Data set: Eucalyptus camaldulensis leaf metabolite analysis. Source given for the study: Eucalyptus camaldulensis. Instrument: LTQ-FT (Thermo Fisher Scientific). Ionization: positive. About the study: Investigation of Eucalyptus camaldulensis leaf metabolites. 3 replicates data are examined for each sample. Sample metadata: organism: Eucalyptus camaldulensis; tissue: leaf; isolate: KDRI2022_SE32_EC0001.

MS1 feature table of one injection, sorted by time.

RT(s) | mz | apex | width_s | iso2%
1452 | 731.145 | 1.9e5 | 10 | 8
1452 | 551.124 | 1.4e5 | 14 | -
1452 | 376.038 | 1.3e5 | 14 | -
1452 | 731.167 | 1.3e5 | 10 | 14
1452 | 1085.277 | 1.3e5 | 10 | 15
1452 | 728.172 | 1.2e5 | 10 | -
1454 | 355.098 | 1.4e5 | 10 | 15
1454 | 905.220 | 9.3e4 | 10 | -
1454 | 377.075 | 7.6e4 | 15 | -
1456 | 355.107 | 1.5e5 | 9 | -
1459 | 235.181 | 9.3e4 | 40 | -
1465 | 397.111 | 1.5e5 | 11 | -
1465 | 771.233 | 1.4e5 | 10 | 7
1465 | 375.129 | 8.8e4 | 11 | -
1465 | 392.155 | 7.9e4 | 11 | -
1469 | 364.197 | 1.5e5 | 14 | -
1470 | 376.039 | 1.5e5 | 6 | -
1470 | 369.152 | 1.3e5 | 14 | -
1475 | 420.187 | 2.0e5 | 13 | -
1475 | 425.142 | 1.3e5 | 12 | 4
1484 | 376.039 | 1.7e5 | 7 | -
1484 | 512.271 | 9.6e4 | 9 | -
1485 | 611.161 | 6.9e4 | 11 | -
1499 | 376.038 | 1.8e5 | 21 | -
1505 | 378.035 | 1.5e5 | 218 | 38
1505 | 235.181 | 1.0e5 | 42 | -
1506 | 411.162 | 8.9e4 | 5 | -
1506 | 406.207 | 7.7e4 | 5 | -
1513 | 411.163 | 4.6e5 | 11 | -
1513 | 406.207 | 3.7e5 | 11 | -
1513 | 794.382 | 1.2e5 | 8 | -
1513 | 799.338 | 1.1e5 | 8 | -
1513 | 411.151 | 9.0e4 | 12 | -
1513 | 406.196 | 7.8e4 | 11 | -
1516 | 235.181 | 9.9e4 | 46 | -
1516 | 699.218 | 7.7e4 | 7 | -
1517 | 511.143 | 8.7e4 | 20 | -
1517 | 506.187 | 8.4e4 | 20 | -
1520 | 273.097 | 2.1e5 | 13 | -
1532 | 369.152 | 1.8e5 | 11 | -
1532 | 364.197 | 1.6e5 | 11 | -
1532 | 347.170 | 1.0e5 | 9 | -
1532 | 715.316 | 9.2e4 | 7 | -
1534 | 833.379 | 1.4e5 | 10 | -
1534 | 828.424 | 7.7e4 | 10 | -
1536 | 487.223 | 8.0e4 | 14 | 15
1536 | 465.241 | 7.5e4 | 14 | 18
1536 | 716.320 | 6.9e4 | 14 | -
1538 | 951.442 | 1.9e5 | 10 | 9
1540 | 487.215 | 8.2e5 | 14 | 1
1540 | 465.233 | 7.6e5 | 14 | 2
1540 | 482.260 | 4.9e5 | 14 | 2
1540 | 465.219 | 1.2e5 | 14 | -
1540 | 487.199 | 1.1e5 | 14 | -
1540 | 946.487 | 9.9e4 | 12 | 14
1540 | 484.207 | 9.9e4 | 14 | -
1540 | 482.244 | 8.6e4 | 14 | -
1542 | 841.311 | 3.4e5 | 10 | 9
1542 | 376.038 | 1.9e5 | 69 | -
1542 | 836.356 | 1.7e5 | 8 | -
1542 | 372.129 | 1.3e5 | 6 | -
1542 | 235.181 | 1.1e5 | 10 | -
1542 | 355.103 | 1.0e5 | 8 | -
1542 | 377.085 | 8.8e4 | 10 | -
1542 | 482.254 | 7.2e4 | 14 | 12
1542 | 841.294 | 7.1e4 | 10 | -
1555 | 387.201 | 2.6e5 | 7 | -
1556 | 404.228 | 1.7e5 | 12 | -
1559 | 387.201 | 6.4e5 | 6 | 2
1561 | 409.184 | 3.9e5 | 15 | -
1561 | 471.148 | 3.8e5 | 11 | 2
1561 | 795.379 | 3.2e5 | 13 | 8
1561 | 466.192 | 2.4e5 | 11 | -
1561 | 387.191 | 1.7e5 | 11 | -
1561 | 773.397 | 1.6e5 | 10 | -
1561 | 535.203 | 1.2e5 | 10 | -
1561 | 790.424 | 1.2e5 | 10 | 9
1561 | 387.197 | 9.1e4 | 13 | 16
1561 | 235.181 | 8.9e4 | 16 | -
1561 | 449.166 | 8.1e4 | 10 | -
1561 | 409.172 | 7.5e4 | 15 | -
1561 | 795.336 | 6.9e4 | 11 | -
1562 | 376.039 | 1.7e5 | 6 | -
1562 | 791.369 | 8.6e4 | 8 | -
1562 | 387.207 | 7.9e4 | 11 | 18
1568 | 405.173 | 9.3e4 | 14 | -
1568 | 400.218 | 7.3e4 | 11 | -
1569 | 235.181 | 8.8e4 | 25 | -
1578 | 235.181 | 7.0e4 | 7 | -
1585 | 375.126 | 9.8e4 | 7 | -
1585 | 303.142 | 8.5e4 | 12 | -
1587 | 1257.403 | 1.7e5 | 10 | 28
1587 | 353.144 | 9.3e4 | 12 | -
1589 | 370.171 | 1.3e5 | 12 | -
1589 | 375.127 | 1.2e5 | 6 | -
1589 | 347.170 | 8.1e4 | 14 | -
1591 | 839.353 | 7.2e4 | 10 | -
1591 | 833.379 | 7.1e4 | 12 | -
1591 | 946.487 | 7.1e4 | 10 | -
1593 | 465.233 | 6.5e5 | 12 | 2
1593 | 487.215 | 3.5e5 | 14 | -
1593 | 482.260 | 1.1e5 | 14 | -
1593 | 951.443 | 1.0e5 | 10 | -
1593 | 465.219 | 9.3e4 | 12 | -
1602 | 457.168 | 8.1e4 | 11 | -
1604 | 235.181 | 8.5e4 | 28 | -
1614 | 331.173 | 8.2e4 | 9 | -
1620 | 376.038 | 1.4e5 | 28 | -
1620 | 235.181 | 7.9e4 | 10 | -
1625 | 235.181 | 9.5e4 | 38 | -
1625 | 522.219 | 7.7e4 | 10 | -
1627 | 527.174 | 8.1e4 | 10 | -
1630 | 235.181 | 8.0e4 | 7 | -
1633 | 487.215 | 7.4e4 | 15 | -
1638 | 443.189 | 7.3e4 | 10 | -
1638 | 438.234 | 6.9e4 | 10 | -
1643 | 235.181 | 8.1e4 | 7 | -
1647 | 563.210 | 1.2e5 | 10 | -
1653 | 376.038 | 1.8e5 | 22 | -
1659 | 374.217 | 8.2e4 | 6 | -
1661 | 355.103 | 1.3e5 | 13 | -
1663 | 684.349 | 2.7e5 | 14 | -
1663 | 850.441 | 1.9e5 | 10 | -
1663 | 374.218 | 1.5e5 | 10 | -
1663 | 1016.534 | 1.2e5 | 10 | -
1663 | 665.375 | 7.4e4 | 14 | -
1663 | 333.191 | 7.2e4 | 14 | -
1666 | 518.256 | 1.9e5 | 14 | -
1671 | 856.304 | 1.5e5 | 13 | -
1671 | 839.278 | 1.2e5 | 11 | 17
1671 | 861.260 | 9.1e4 | 13 | -
1675 | 523.179 | 1.6e5 | 12 | -
1675 | 501.197 | 1.1e5 | 13 | -
1675 | 518.224 | 1.0e5 | 13 | -
1678 | 235.181 | 8.7e4 | 7 | -
1680 | 434.202 | 8.5e4 | 13 | -
1680 | 439.158 | 8.0e4 | 9 | -
1684 | 395.095 | 3.0e5 | 11 | -
1684 | 390.140 | 2.0e5 | 11 | -
1684 | 767.202 | 1.0e5 | 8 | -
1686 | 373.113 | 2.1e5 | 10 | -
1686 | 376.038 | 1.7e5 | 30 | -
1686 | 609.143 | 1.0e5 | 11 | -
1686 | 604.188 | 8.4e4 | 11 | -
1686 | 587.161 | 8.3e4 | 11 | -
1690 | 235.180 | 1.0e5 | 33 | -
1693 | 235.181 | 8.8e4 | 6 | -
1697 | 563.210 | 2.1e5 | 17 | -
1697 | 558.255 | 1.2e5 | 12 | -
1700 | 235.181 | 8.6e4 | 9 | -
1713 | 609.281 | 3.4e5 | 1179 | -
1713 | 376.038 | 2.2e5 | 17 | 83
1713 | 235.181 | 1.2e5 | 21 | -
1725 | 355.173 | 7.1e4 | 20 | -
1727 | 235.181 | 1.1e5 | 35 | -
1731 | 671.219 | 2.3e5 | 12 | 5
1731 | 688.246 | 1.1e5 | 12 | -
1731 | 693.201 | 9.3e4 | 12 | -
1741 | 450.197 | 1.1e5 | 10 | -
1746 | 347.168 | 3.4e5 | 13 | 2
1746 | 376.038 | 1.7e5 | 16 | -
1746 | 342.213 | 1.6e5 | 12 | -
1750 | 383.134 | 1.6e5 | 10 | -
1756 | 409.110 | 8.7e4 | 7 | -
1757 | 404.155 | 1.9e5 | 11 | -
1757 | 369.118 | 8.1e4 | 9 | -
1759 | 235.181 | 1.0e5 | 6 | -
1762 | 235.181 | 1.1e5 | 18 | -
1764 | 376.038 | 1.8e5 | 27 | -
1768 | 507.114 | 4.6e5 | 10 | 3
1768 | 578.245 | 1.0e5 | 10 | -
1768 | 583.200 | 9.5e4 | 9 | -
1768 | 563.174 | 8.8e4 | 10 | -
1768 | 549.218 | 7.3e4 | 10 | -
1768 | 558.218 | 7.2e4 | 9 | -
1769 | 559.203 | 9.9e4 | 15 | -
1771 | 671.219 | 7.2e4 | 12 | -
1775 | 508.203 | 2.4e5 | 10 | -
1775 | 513.158 | 1.9e5 | 10 | -
1775 | 457.205 | 1.3e5 | 8 | -
1775 | 235.181 | 1.0e5 | 29 | -
1775 | 491.176 | 1.0e5 | 10 | -
1775 | 482.260 | 7.7e4 | 11 | -
1775 | 487.215 | 7.0e4 | 11 | -
1789 | 235.181 | 9.9e4 | 7 | -
1791 | 376.038 | 1.9e5 | 14 | -
1798 | 527.140 | 9.2e4 | 11 | -
1799 | 539.213 | 8.9e4 | 12 | -
1799 | 561.195 | 7.2e4 | 12 | -
1803 | 521.163 | 1.5e5 | 10 | -
1803 | 516.208 | 1.4e5 | 10 | -
1803 | 499.181 | 7.5e4 | 10 | -
1810 | 235.181 | 1.1e5 | 32 | -
1811 | 376.038 | 1.8e5 | 21 | -
1814 | 235.181 | 9.0e4 | 11 | -
1821 | 617.114 | 8.0e4 | 11 | -
1822 | 376.038 | 1.7e5 | 8 | -
1824 | 235.181 | 7.3e4 | 6 | -
1825 | 488.218 | 1.9e5 | 6 | -
1827 | 503.249 | 9.1e4 | 10 | -
1828 | 482.260 | 1.1e6 | 12 | 2
1828 | 465.234 | 3.5e5 | 12 | -
1828 | 482.244 | 1.7e5 | 12 | -
1829 | 487.215 | 1.6e6 | 12 | -
1829 | 487.199 | 2.2e5 | 12 | -
1831 | 441.246 | 1.4e5 | 9 | -
1831 | 436.291 | 1.2e5 | 9 | -
1840 | 657.109 | 1.3e5 | 11 | 10
1844 | 235.181 | 1.1e5 | 18 | -
1849 | 376.038 | 1.6e5 | 11 | -
1852 | 427.194 | 2.0e5 | 7 | -
1852 | 610.285 | 1.3e5 | 490 | -
1852 | 810.417 | 1.2e5 | 312 | -
1852 | 422.239 | 1.1e5 | 10 | -
1852 | 405.212 | 9.8e4 | 10 | -
1853 | 235.181 | 1.2e5 | 56 | -
1867 | 487.215 | 1.9e5 | 12 | -
1867 | 482.260 | 9.2e4 | 12 | -
1875 | 668.219 | 7.4e4 | 10 | -
1876 | 391.194 | 1.8e5 | 11 | -
1878 | 376.038 | 1.5e5 | 13 | -
1883 | 581.151 | 3.3e5 | 11 | 4
1883 | 367.137 | 1.9e5 | 11 | -
1883 | 362.181 | 9.5e4 | 11 | -
1883 | 603.133 | 8.1e4 | 12 | -
1885 | 487.215 | 3.6e5 | 15 | -
1885 | 482.260 | 3.1e5 | 14 | 2
1885 | 465.234 | 9.1e4 | 14 | -
1887 | 507.114 | 1.2e5 | 12 | -
1896 | 388.160 | 1.5e5 | 6 | -
1899 | 479.082 | 1.3e5 | 12 | -
1901 | 393.116 | 1.8e5 | 16 | -
1905 | 388.160 | 2.7e5 | 14 | -
1905 | 891.291 | 9.9e4 | 9 | -
1905 | 886.335 | 9.5e4 | 9 | 11
1907 | 521.163 | 2.2e5 | 13 | -
1907 | 657.109 | 8.7e4 | 13 | -
1907 | 1019.338 | 8.3e4 | 10 | -
1909 | 516.208 | 2.6e5 | 13 | -
1911 | 811.301 | 7.8e4 | 9 | -
1913 | 419.191 | 7.9e5 | 7 | -
1916 | 436.218 | 5.9e5 | 14 | -
1916 | 441.173 | 3.9e5 | 14 | -
1916 | 859.359 | 2.3e5 | 9 | 20
1916 | 419.180 | 1.7e5 | 14 | -
1916 | 467.153 | 1.2e5 | 20 | -
1916 | 436.205 | 9.1e4 | 14 | -
1916 | 441.160 | 8.6e4 | 14 | -
1916 | 436.224 | 8.1e4 | 14 | -
1916 | 419.197 | 7.0e4 | 14 | -
1918 | 925.369 | 9.7e4 | 14 | -
1920 | 485.202 | 5.9e5 | 15 | 2
1920 | 991.380 | 2.5e5 | 12 | 14
1920 | 986.425 | 1.6e5 | 10 | 17
1920 | 502.229 | 1.6e5 | 15 | -
1920 | 969.398 | 1.2e5 | 10 | 17
1920 | 507.184 | 1.0e5 | 15 | -
1920 | 713.268 | 7.5e4 | 12 | -
1929 | 659.125 | 3.1e5 | 9 | 5
1933 | 601.119 | 4.7e5 | 11 | 6
1933 | 623.102 | 2.2e5 | 11 | 6
1933 | 618.146 | 1.5e5 | 9 | -
1933 | 235.180 | 1.1e5 | 34 | -
1933 | 601.095 | 8.0e4 | 11 | -
1933 | 395.132 | 7.2e4 | 11 | -
1935 | 376.038 | 2.1e5 | 14 | -
1939 | 419.192 | 7.9e5 | 12 | 2
1939 | 397.150 | 4.0e5 | 12 | -
1939 | 441.173 | 3.3e5 | 12 | -
1939 | 436.218 | 3.2e5 | 14 | -
1939 | 859.359 | 3.1e5 | 10 | 14
1939 | 854.403 | 2.2e5 | 10 | 12
1939 | 419.179 | 1.6e5 | 12 | -
1939 | 647.257 | 8.4e4 | 10 | -
1939 | 397.139 | 7.7e4 | 12 | -
1939 | 859.309 | 7.5e4 | 10 | 15
1939 | 441.160 | 7.2e4 | 12 | -
1947 | 485.200 | 7.9e4 | 13 | -
1947 | 480.244 | 7.2e4 | 13 | -
1953 | 658.199 | 3.4e5 | 10 | 5
1953 | 663.154 | 2.4e5 | 10 | 7
1953 | 641.172 | 2.0e5 | 10 | 4
1953 | 378.035 | 1.7e5 | 183 | 35
1953 | 235.181 | 1.2e5 | 28 | -
1964 | 371.207 | 8.5e4 | 10 | -
1967 | 355.173 | 3.4e5 | 15 | -
1967 | 687.357 | 8.6e4 | 9 | -
1967 | 725.373 | 8.1e4 | 10 | -
1967 | 589.346 | 7.0e4 | 13 | -
1969 | 350.218 | 1.7e5 | 12 | -
1969 | 355.164 | 7.2e4 | 15 | -
1979 | 355.174 | 8.7e4 | 5 | -
1981 | 376.038 | 1.8e5 | 22 | -
1983 | 397.150 | 2.4e6 | 11 | 2
1983 | 397.139 | 4.5e5 | 11 | 2
1983 | 583.164 | 1.6e5 | 9 | -
1983 | 235.181 | 1.0e5 | 18 | -
1985 | 397.145 | 1.8e5 | 16 | 28
1987 | 548.271 | 2.1e5 | 12 | -
1987 | 570.253 | 8.6e4 | 10 | -
1990 | 507.184 | 1.1e5 | 8 | -
1992 | 485.202 | 5.8e5 | 13 | 2
1992 | 502.229 | 3.0e5 | 13 | -
1992 | 991.380 | 1.1e5 | 10 | 17
1992 | 986.425 | 8.7e4 | 10 | -
1992 | 485.186 | 8.0e4 | 13 | -
1999 | 471.220 | 6.4e5 | 12 | -
1999 | 466.265 | 1.9e5 | 12 | -
1999 | 471.205 | 1.1e5 | 12 | -
2007 | 235.181 | 9.7e4 | 6 | -
2009 | 521.163 | 2.4e5 | 12 | -
2009 | 516.208 | 2.1e5 | 12 | 3
2009 | 481.171 | 1.8e5 | 9 | -
2009 | 1019.339 | 1.2e5 | 12 | -
2009 | 1014.383 | 9.1e4 | 12 | 21
2009 | 311.149 | 7.4e4 | 14 | -
2014 | 376.038 | 1.9e5 | 33 | -
2014 | 235.181 | 1.3e5 | 32 | -
2014 | 659.125 | 1.1e5 | 9 | -
2014 | 997.357 | 7.4e4 | 12 | -
2016 | 388.160 | 6.9e4 | 11 | -
2019 | 428.249 | 8.0e4 | 11 | -
2021 | 556.239 | 1.1e5 | 9 | -
2021 | 561.195 | 9.9e4 | 11 | 5
2021 | 433.205 | 8.5e4 | 9 | -
2021 | 539.213 | 7.9e4 | 9 | -
2021 | 534.291 | 7.1e4 | 14 | -
2021 | 435.092 | 7.1e4 | 11 | -
2021 | 556.273 | 6.9e4 | 14 | -
2022 | 388.161 | 1.8e5 | 9 | -
2022 | 393.116 | 1.1e5 | 10 | -
2024 | 235.181 | 1.1e5 | 6 | -
2028 | 399.129 | 2.1e5 | 7 | -
2028 | 427.194 | 7.8e4 | 11 | -
2030 | 235.181 | 1.3e5 | 55 | -
2030 | 583.164 | 1.3e5 | 12 | -
2032 | 578.209 | 1.7e5 | 12 | -
2032 | 373.222 | 1.4e5 | 11 | -
2032 | 395.204 | 9.3e4 | 11 | -
2034 | 376.038 | 2.0e5 | 39 | 77
2034 | 448.218 | 9.6e4 | 9 | -
2034 | 453.174 | 9.5e4 | 9 | -
2034 | 373.222 | 9.2e4 | 9 | -
2036 | 385.186 | 1.8e5 | 8 | -
2046 | 463.087 | 3.9e5 | 12 | 2
2046 | 485.069 | 1.8e5 | 12 | -
2048 | 235.181 | 9.8e4 | 6 | -
2049 | 448.218 | 7.7e4 | 9 | -
2052 | 511.179 | 1.6e5 | 9 | -
2069 | 413.145 | 1.4e5 | 8 | -
2069 | 592.224 | 1.1e5 | 9 | -
2073 | 376.038 | 2.0e5 | 11 | 2
2074 | 235.180 | 1.2e5 | 17 | -
2079 | 495.184 | 9.4e5 | 12 | 3
2079 | 555.205 | 5.8e5 | 10 | 4
2079 | 473.202 | 4.5e5 | 10 | -
2079 | 490.229 | 3.7e5 | 10 | -
2079 | 495.167 | 1.7e5 | 12 | -
2079 | 550.250 | 1.7e5 | 10 | -
2079 | 967.381 | 1.6e5 | 8 | -
2079 | 533.204 | 9.3e4 | 8 | -
2079 | 473.187 | 7.5e4 | 8 | -
2079 | 239.128 | 7.1e4 | 7 | -
2080 | 533.223 | 8.8e5 | 8 | -
2080 | 311.149 | 8.7e4 | 7 | -
2080 | 1027.402 | 7.1e4 | 8 | -
2080 | 555.184 | 7.1e4 | 8 | -
2080 | 555.197 | 7.0e4 | 8 | -
2087 | 399.238 | 2.7e5 | 8 | -
2087 | 376.038 | 1.8e5 | 11 | -
2087 | 235.181 | 1.1e5 | 6 | -
2096 | 235.181 | 1.2e5 | 32 | -
2098 | 376.038 | 2.3e5 | 19 | -
2098 | 378.035 | 1.9e5 | 62 | 38
2098 | 548.271 | 1.1e5 | 6 | -
2098 | 500.250 | 6.8e4 | 6 | -
2099 | 649.250 | 9.7e4 | 6 | -
2099 | 561.231 | 9.0e4 | 8 | -
2101 | 419.098 | 3.9e5 | 6 | -
2101 | 419.085 | 7.5e4 | 6 | -
2104 | 533.223 | 4.2e5 | 9 | -
2104 | 555.205 | 2.5e5 | 10 | -
2104 | 495.184 | 2.2e5 | 10 | -
2104 | 490.229 | 7.6e4 | 10 | -
2108 | 485.236 | 3.9e5 | 8 | 2
2108 | 480.281 | 9.1e4 | 7 | -
2110 | 625.213 | 1.3e5 | 10 | -
2110 | 563.247 | 9.8e4 | 7 | -
2110 | 642.240 | 8.7e4 | 8 | -
2110 | 647.196 | 8.4e4 | 10 | -
2114 | 508.276 | 1.1e5 | 8 | -
2114 | 513.231 | 7.2e4 | 6 | -
2114 | 308.001 | 7.0e4 | 13 | -
2115 | 235.181 | 1.3e5 | 39 | -
2117 | 549.161 | 3.6e5 | 7 | 5
2117 | 441.174 | 1.4e5 | 11 | -
2117 | 436.218 | 8.5e4 | 11 | -
2117 | 466.265 | 8.4e4 | 10 | -
2119 | 635.198 | 2.4e5 | 15 | 5
2119 | 657.180 | 1.8e5 | 13 | -
